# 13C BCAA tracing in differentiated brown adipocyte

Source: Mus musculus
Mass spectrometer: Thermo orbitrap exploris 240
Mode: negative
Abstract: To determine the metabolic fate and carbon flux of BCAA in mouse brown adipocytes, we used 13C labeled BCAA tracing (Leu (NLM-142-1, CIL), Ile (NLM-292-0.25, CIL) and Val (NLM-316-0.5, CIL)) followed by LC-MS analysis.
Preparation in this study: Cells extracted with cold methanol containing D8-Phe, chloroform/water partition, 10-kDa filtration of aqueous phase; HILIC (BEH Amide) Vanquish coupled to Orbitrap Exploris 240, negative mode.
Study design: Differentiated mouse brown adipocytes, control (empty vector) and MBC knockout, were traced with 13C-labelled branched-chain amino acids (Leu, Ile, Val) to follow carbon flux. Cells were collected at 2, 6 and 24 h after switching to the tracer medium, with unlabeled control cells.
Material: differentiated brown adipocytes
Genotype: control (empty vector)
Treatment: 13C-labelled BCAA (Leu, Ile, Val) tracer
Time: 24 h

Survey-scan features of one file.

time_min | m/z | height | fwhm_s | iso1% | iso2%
3.03 | 317.0994 | 2.7e5 | 8 | - | -
3.03 | 75.0362 | 2.2e5 | 7 | - | -
3.03 | 332.1467 | 1.3e5 | 11 | - | -
3.04 | 201.0349 | 9.4e4 | 12 | - | -
3.05 | 99.0088 | 4.6e5 | 18 | 8 | -
3.05 | 114.9947 | 2.4e5 | 6 | - | -
3.05 | 199.0381 | 2.3e5 | 11 | - | -
3.05 | 91.0400 | 2.1e5 | 12 | - | -
3.05 | 232.0707 | 1.6e5 | 6 | - | -
3.05 | 239.9702 | 1.4e5 | 35 | - | -
3.05 | 310.1162 | 1.3e5 | 8 | - | -
3.05 | 262.0570 | 9.1e4 | 21 | - | -
3.05 | 499.2931 | 7.3e4 | 9 | - | -
3.07 | 121.0692 | 4.2e5 | 7 | 15 | 9
3.07 | 204.0755 | 3.9e5 | 8 | - | -
3.07 | 300.1205 | 3.8e5 | 7 | - | -
3.07 | 318.1675 | 1.7e5 | 6 | - | -
3.07 | 207.0500 | 1.5e5 | 7 | - | -
3.07 | 267.1087 | 1.3e5 | 12 | - | -
3.07 | 235.9738 | 1.3e5 | 19 | - | -
3.07 | 180.0310 | 1.1e5 | 14 | - | -
3.07 | 272.1255 | 7.7e4 | 9 | - | -
3.08 | 113.0245 | 1.9e5 | 27 | - | -
3.08 | 223.0201 | 1.7e5 | 17 | - | -
3.08 | 365.1173 | 1.2e5 | 7 | - | -
3.08 | 503.2072 | 1.1e5 | 4 | - | -
3.10 | 124.9914 | 1.1e6 | 5 | - | -
3.10 | 117.0194 | 6.9e5 | 22 | 6 | -
3.10 | 159.0299 | 6.4e5 | 17 | 9 | -
3.10 | 143.9915 | 1.8e5 | 14 | - | -
3.10 | 190.0180 | 1.8e5 | 6 | - | -
3.10 | 158.0611 | 1.4e5 | 29 | - | -
3.10 | 281.0893 | 1.4e5 | 9 | - | -
3.10 | 169.0619 | 1.2e5 | 14 | - | -
3.10 | 286.0700 | 1.1e5 | 7 | - | -
3.10 | 265.0750 | 8.8e4 | 23 | - | -
3.11 | 177.0405 | 7.5e5 | 24 | - | -
3.11 | 113.9914 | 4.3e5 | 8 | - | -
3.11 | 106.0411 | 2.8e5 | 23 | - | -
3.11 | 129.0194 | 1.9e5 | 24 | - | -
